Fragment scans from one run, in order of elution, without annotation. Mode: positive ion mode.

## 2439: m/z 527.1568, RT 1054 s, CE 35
305.147 (4), 347.171 (56), 348.181 (12), 365.125 (100), 366.242 (22), 407.260 (4), 467.303 (37), 468.276 (9), 509.344 (16), 510.297 (4)

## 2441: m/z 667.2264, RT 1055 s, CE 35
305.334 (11), 360.311 (20), 482.565 (3), 486.473 (44), 527.358 (100), 558.205 (8), 568.874 (16), 576.744 (30), 601.036 (7), 649.036 (40), 650.174 (17)

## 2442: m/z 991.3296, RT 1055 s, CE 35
648.716 (100), 691.125 (24), 872.385 (32), 954.994 (20), 973.810 (20)

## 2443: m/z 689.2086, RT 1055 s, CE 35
347.252 (22), 348.246 (6), 365.264 (37), 366.227 (6), 467.301 (4), 468.341 (4), 509.280 (54), 510.299 (17), 527.286 (100), 528.323 (25), 529.388 (6), 629.267 (41), 630.373 (20), 631.325 (3), 671.338 (5)

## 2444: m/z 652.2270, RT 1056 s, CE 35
288.174 (11), 310.160 (20), 325.318 (7), 343.050 (3), 408.457 (7), 429.956 (7), 453.934 (13), 471.957 (12), 504.653 (5), 527.213 (100), 534.352 (8), 554.404 (19), 578.207 (18), 591.923 (7), 616.269 (6)

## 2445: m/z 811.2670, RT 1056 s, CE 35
441.029 (24), 468.998 (75), 550.844 (20), 556.592 (35), 593.286 (42), 647.203 (35), 689.557 (100), 691.510 (82), 713.133 (39)

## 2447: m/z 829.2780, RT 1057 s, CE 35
324.961 (100), 486.852 (73), 544.232 (17), 591.087 (22), 768.168 (17), 793.191 (74)

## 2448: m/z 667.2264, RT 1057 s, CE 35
203.067 (9), 242.983 (12), 325.125 (32), 387.050 (16), 464.854 (23), 485.727 (12), 486.803 (57), 501.221 (7), 527.398 (100), 549.601 (6), 569.352 (35), 570.217 (15), 622.623 (39), 630.629 (18), 648.604 (86)

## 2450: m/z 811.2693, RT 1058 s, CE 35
243.171 (13), 305.245 (52), 649.134 (75), 689.165 (25), 691.417 (100), 713.138 (61), 721.142 (24), 791.115 (70)

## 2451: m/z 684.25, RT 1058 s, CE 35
324.920 (32), 342.230 (6), 377.149 (13), 428.713 (9), 450.109 (21), 470.750 (8), 486.788 (100), 513.261 (60), 528.412 (31), 536.935 (11), 537.550 (17), 543.277 (20), 588.184 (12), 648.881 (34), 654.673 (44), 666.065 (27), 666.810 (26), 668.028 (15)

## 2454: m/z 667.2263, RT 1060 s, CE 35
305.182 (17), 323.086 (14), 324.911 (16), 342.920 (11), 367.044 (5), 405.421 (49), 414.686 (51), 486.707 (43), 489.109 (24), 504.499 (23), 527.229 (59), 549.298 (12), 569.041 (6), 630.753 (8), 649.047 (100)

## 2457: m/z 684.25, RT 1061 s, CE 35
341.164 (44), 342.292 (24), 351.249 (44), 421.069 (27), 431.996 (100), 434.256 (24), 513.271 (71), 528.487 (42), 538.012 (37), 585.983 (45), 594.262 (69), 603.365 (15), 611.526 (10), 637.974 (40), 648.430 (88), 667.267 (44), 675.273 (15)

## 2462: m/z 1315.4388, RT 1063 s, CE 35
367.623 (100), 794.027 (59), 1254.904 (79)

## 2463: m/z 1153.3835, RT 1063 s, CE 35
395.417 (12), 449.773 (100), 668.397 (33), 1006.604 (15)

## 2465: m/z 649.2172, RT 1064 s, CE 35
209.853 (24), 338.850 (13), 426.679 (98), 452.953 (24), 494.867 (33), 499.250 (30), 502.049 (39), 527.409 (22), 529.097 (100), 529.720 (27), 559.115 (22), 581.751 (15), 613.147 (22), 629.263 (62)

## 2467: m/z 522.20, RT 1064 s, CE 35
324.875 (32), 343.060 (7), 486.274 (21), 486.911 (100), 504.732 (40)

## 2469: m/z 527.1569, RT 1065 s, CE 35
305.210 (4), 347.120 (56), 348.221 (14), 365.143 (100), 366.179 (32), 407.335 (3), 467.204 (34), 468.258 (17), 509.220 (20), 510.298 (8)

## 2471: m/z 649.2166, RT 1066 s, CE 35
291.023 (6), 324.772 (5), 381.347 (15), 440.893 (4), 485.316 (23), 487.006 (100), 527.359 (14), 529.139 (78), 550.907 (69), 559.206 (58), 612.762 (20)

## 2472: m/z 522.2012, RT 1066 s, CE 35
271.177 (4), 323.900 (3), 325.016 (32), 454.225 (3), 486.341 (44), 486.994 (100), 504.708 (46), 512.937 (4)

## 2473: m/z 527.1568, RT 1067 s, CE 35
203.023 (5), 347.130 (56), 348.223 (30), 349.191 (6), 365.139 (100), 366.172 (41), 367.016 (3), 407.282 (6), 467.336 (35), 468.196 (22), 509.273 (14), 510.359 (16), 511.309 (4)

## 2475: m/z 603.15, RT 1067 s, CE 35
162.848 (5), 260.094 (7), 261.036 (10), 279.005 (12), 325.026 (61), 350.946 (10), 365.055 (6), 393.054 (7), 423.096 (5), 440.910 (32), 486.902 (100), 504.944 (25), 513.054 (18), 527.242 (7), 528.489 (14), 543.394 (18), 567.048 (11), 584.854 (48)

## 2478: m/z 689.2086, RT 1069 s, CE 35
347.170 (33), 365.239 (35), 467.381 (7), 509.240 (71), 510.005 (5), 527.319 (100), 528.337 (8), 569.483 (7), 629.380 (70), 630.439 (9), 671.320 (13)

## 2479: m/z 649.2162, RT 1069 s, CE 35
209.111 (16), 307.073 (14), 324.841 (52), 364.989 (17), 469.188 (26), 486.744 (65), 487.388 (17), 518.266 (31), 529.339 (100), 530.400 (6), 535.637 (21), 613.019 (21), 615.440 (24), 631.057 (36)

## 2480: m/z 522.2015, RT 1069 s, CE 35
288.986 (4), 324.949 (32), 341.883 (5), 342.701 (8), 434.193 (3), 486.705 (100), 503.310 (8), 504.797 (39)

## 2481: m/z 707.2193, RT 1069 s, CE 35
365.183 (100), 591.184 (6), 660.213 (16)

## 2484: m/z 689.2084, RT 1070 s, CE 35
347.148 (29), 365.244 (38), 467.316 (6), 509.234 (60), 527.296 (100), 528.381 (9), 629.283 (45), 630.429 (5), 671.345 (8)

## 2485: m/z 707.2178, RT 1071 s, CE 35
365.177 (100), 668.781 (3)

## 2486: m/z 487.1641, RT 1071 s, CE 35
145.157 (17), 162.907 (3), 227.167 (21), 271.030 (3), 288.836 (13), 324.379 (5), 325.059 (100), 367.095 (15), 382.197 (3), 396.885 (18), 409.050 (4), 427.454 (10), 428.798 (4), 440.963 (8), 445.665 (6), 453.109 (3), 468.880 (20)

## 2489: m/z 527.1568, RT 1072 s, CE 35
203.108 (3), 305.147 (3), 347.137 (54), 365.194 (100), 366.330 (4), 467.244 (39), 468.188 (3), 509.319 (14)

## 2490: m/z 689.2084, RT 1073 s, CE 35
347.247 (31), 365.129 (23), 467.294 (8), 494.959 (5), 509.329 (66), 510.398 (6), 527.201 (100), 528.277 (8), 629.377 (59), 630.461 (4), 671.364 (7)

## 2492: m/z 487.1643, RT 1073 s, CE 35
277.257 (3), 289.099 (9), 299.925 (9), 325.076 (100), 373.262 (5), 397.232 (3), 451.160 (6), 453.277 (4), 468.661 (4), 469.534 (13)

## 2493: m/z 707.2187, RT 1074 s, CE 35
365.157 (100), 527.154 (3), 574.591 (5), 610.488 (5), 669.012 (4), 688.698 (5), 690.239 (3)

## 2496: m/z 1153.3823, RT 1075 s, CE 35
426.032 (36), 439.162 (60), 993.048 (44), 994.278 (100)

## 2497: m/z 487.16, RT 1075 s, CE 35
145.124 (5), 227.147 (8), 229.248 (5), 325.011 (100), 336.975 (10), 349.393 (4), 367.227 (12), 389.349 (5), 397.186 (4), 427.301 (9), 468.937 (4)

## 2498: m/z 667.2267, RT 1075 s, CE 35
217.882 (26), 326.025 (21), 350.071 (34), 488.436 (43), 522.041 (22), 528.794 (59), 570.092 (24), 579.052 (20), 587.119 (77), 589.765 (100), 629.963 (41)

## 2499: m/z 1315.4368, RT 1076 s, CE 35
427.444 (15), 557.890 (100), 1143.810 (16)

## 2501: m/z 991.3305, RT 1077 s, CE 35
879.129 (100)

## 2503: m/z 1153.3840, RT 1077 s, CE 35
720.649 (100), 885.220 (33)

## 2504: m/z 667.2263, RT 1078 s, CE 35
325.060 (55), 325.953 (7), 329.909 (9), 430.188 (100), 434.961 (26), 518.745 (21), 570.226 (12), 650.093 (66), 651.268 (30)

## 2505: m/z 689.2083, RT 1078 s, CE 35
347.215 (30), 348.092 (5), 365.002 (51), 366.117 (17), 467.219 (3), 468.086 (5), 509.324 (64), 510.414 (22), 527.340 (100), 528.304 (53), 629.261 (62), 630.435 (56), 671.431 (14)

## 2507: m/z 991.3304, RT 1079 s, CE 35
478.836 (100), 873.504 (86)

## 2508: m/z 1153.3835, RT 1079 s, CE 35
1067.397 (100)

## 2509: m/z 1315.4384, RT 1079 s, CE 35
836.100 (57), 1243.951 (100)

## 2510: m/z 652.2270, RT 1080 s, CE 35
247.194 (8), 271.037 (15), 310.311 (7), 324.985 (8), 328.112 (7), 369.930 (9), 407.072 (5), 459.109 (6), 468.552 (13), 486.797 (24), 506.941 (16), 527.372 (100), 530.063 (15), 553.765 (27), 580.210 (16), 592.393 (12), 634.881 (19)

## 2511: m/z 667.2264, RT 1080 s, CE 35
326.060 (19), 416.987 (25), 476.100 (53), 488.102 (42), 508.549 (16), 513.501 (24), 543.073 (9), 549.440 (8), 550.489 (11), 591.656 (11), 596.110 (31), 613.833 (28), 650.186 (100), 650.833 (32)

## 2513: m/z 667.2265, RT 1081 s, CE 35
288.842 (5), 324.779 (25), 330.086 (11), 444.792 (3), 474.038 (6), 486.929 (19), 517.687 (8), 523.058 (7), 527.355 (100), 549.192 (6), 560.785 (3), 569.129 (5), 574.890 (4), 586.407 (9), 648.898 (55)

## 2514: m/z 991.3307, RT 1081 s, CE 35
767.763 (100), 801.593 (18), 892.767 (35), 941.415 (52)

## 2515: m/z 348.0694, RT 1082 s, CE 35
118.991 (7), 135.958 (100)

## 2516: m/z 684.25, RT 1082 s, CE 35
324.947 (100), 341.213 (47), 429.932 (12), 432.198 (44), 486.768 (8), 509.585 (14), 522.057 (25), 527.431 (21), 538.537 (48), 586.079 (39), 594.303 (19), 603.384 (54), 648.949 (15), 665.709 (22), 666.538 (37)

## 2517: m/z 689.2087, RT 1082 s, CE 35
347.141 (26), 348.261 (9), 365.270 (31), 366.211 (8), 467.273 (8), 509.224 (54), 510.286 (52), 511.310 (13), 527.238 (100), 528.289 (65), 529.398 (8), 629.289 (35), 630.451 (32), 653.831 (8)

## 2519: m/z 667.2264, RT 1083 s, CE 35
232.209 (54), 288.934 (10), 325.057 (28), 330.069 (10), 425.747 (12), 429.382 (12), 476.568 (7), 486.444 (7), 527.206 (100), 541.370 (56), 546.650 (13), 631.375 (30), 643.083 (11), 648.917 (56), 650.154 (18), 657.867 (11)

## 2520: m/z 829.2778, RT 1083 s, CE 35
324.179 (12), 387.122 (30), 482.337 (16), 487.239 (68), 527.196 (7), 622.174 (8), 649.099 (12), 689.245 (18), 731.209 (42), 763.890 (24), 791.964 (100), 793.069 (26), 811.099 (26)

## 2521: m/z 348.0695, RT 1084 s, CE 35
118.971 (3), 135.982 (100)

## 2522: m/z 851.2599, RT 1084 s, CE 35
347.207 (6), 365.256 (6), 509.285 (26), 527.336 (56), 528.423 (5), 629.495 (8), 671.300 (38), 672.337 (6), 689.338 (100), 690.444 (7), 731.292 (5), 791.358 (46), 792.402 (6)

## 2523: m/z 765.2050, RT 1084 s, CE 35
291.064 (69), 325.062 (53), 365.219 (19), 422.839 (27), 487.014 (66), 543.061 (12), 648.884 (58), 666.436 (17), 667.523 (77), 688.923 (32), 689.629 (100), 691.212 (60), 705.417 (70)

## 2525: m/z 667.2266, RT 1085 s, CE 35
227.817 (12), 288.859 (9), 429.170 (22), 433.359 (17), 474.325 (18), 486.563 (32), 527.190 (51), 549.071 (19), 648.904 (100)

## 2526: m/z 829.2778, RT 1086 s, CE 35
397.014 (33), 487.100 (25), 504.693 (78), 630.397 (49), 648.898 (22), 689.381 (100), 690.858 (72), 755.209 (47), 769.160 (17), 793.242 (66)

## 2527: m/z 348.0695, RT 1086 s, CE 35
118.961 (5), 136.006 (100)

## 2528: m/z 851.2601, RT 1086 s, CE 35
347.120 (6), 365.293 (7), 509.277 (47), 527.249 (54), 629.358 (9), 671.315 (47), 689.330 (100), 690.387 (7), 791.395 (40), 792.430 (5), 833.457 (12)

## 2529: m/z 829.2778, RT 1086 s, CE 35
393.370 (47), 413.678 (13), 487.972 (23), 739.589 (45), 776.597 (49), 790.979 (32), 793.943 (15), 812.078 (100)

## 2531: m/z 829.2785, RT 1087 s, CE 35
487.319 (29), 623.216 (24), 648.850 (100)

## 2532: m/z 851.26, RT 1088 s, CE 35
347.155 (9), 365.201 (4), 467.069 (4), 509.336 (27), 527.210 (46), 629.322 (9), 671.294 (23), 672.295 (3), 689.277 (100), 690.266 (10), 791.315 (36), 792.370 (3), 833.405 (9)

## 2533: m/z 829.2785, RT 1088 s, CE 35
271.231 (30), 392.088 (50), 585.412 (28), 650.083 (21), 690.594 (78), 739.881 (84), 767.813 (74), 800.310 (100)

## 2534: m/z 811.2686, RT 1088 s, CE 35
429.090 (15), 559.157 (32), 640.405 (89), 663.101 (73), 690.480 (29), 691.472 (100), 712.927 (84)

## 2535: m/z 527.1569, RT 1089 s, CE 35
305.211 (5), 347.115 (54), 348.171 (30), 365.165 (100), 366.250 (50), 407.118 (5), 408.092 (3), 467.266 (37), 468.305 (25), 469.262 (3), 509.314 (15), 510.275 (10)

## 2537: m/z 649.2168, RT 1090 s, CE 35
306.985 (18), 324.675 (100), 487.464 (32), 497.162 (9), 502.264 (24), 529.201 (88), 559.245 (25), 625.567 (37), 629.509 (8), 631.492 (46)

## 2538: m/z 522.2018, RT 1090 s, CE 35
324.949 (57), 337.171 (4), 342.092 (4), 342.980 (6), 390.140 (3), 432.171 (4), 486.296 (34), 486.999 (100), 503.743 (10), 504.758 (81)

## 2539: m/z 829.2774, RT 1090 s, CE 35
464.860 (7), 505.758 (65), 512.599 (11), 557.827 (10), 668.887 (13), 682.965 (100), 811.829 (13)

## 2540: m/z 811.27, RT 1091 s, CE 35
263.779 (29), 361.147 (50), 486.222 (67), 690.354 (57), 691.318 (100), 712.963 (65), 715.209 (34), 730.858 (46), 751.016 (38)

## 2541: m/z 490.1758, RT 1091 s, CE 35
147.897 (88), 309.709 (4), 342.837 (4), 361.365 (8), 365.123 (85), 370.259 (12), 392.118 (100), 472.223 (50)

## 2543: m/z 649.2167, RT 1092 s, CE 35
485.690 (22), 529.194 (100)

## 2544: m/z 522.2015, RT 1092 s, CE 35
325.104 (28), 342.653 (6), 360.322 (3), 389.777 (3), 403.976 (3), 424.010 (4), 486.760 (100), 504.668 (40), 505.299 (5)

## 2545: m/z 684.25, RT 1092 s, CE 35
348.304 (41), 428.964 (74), 503.660 (46), 505.070 (49), 509.216 (33), 522.251 (100), 556.508 (32), 559.704 (12), 565.911 (45), 585.749 (21), 666.818 (50), 668.470 (26)

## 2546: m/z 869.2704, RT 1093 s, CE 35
487.062 (61), 527.332 (73), 577.018 (64), 744.033 (100), 748.986 (29), 809.579 (29), 841.690 (14)

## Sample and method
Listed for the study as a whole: food metagenome, blank sample
Acquired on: LTQ-FT (Thermo Fisher Scientific)
Run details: organism: food metagenome; food: Pork sausage Vienna
Project: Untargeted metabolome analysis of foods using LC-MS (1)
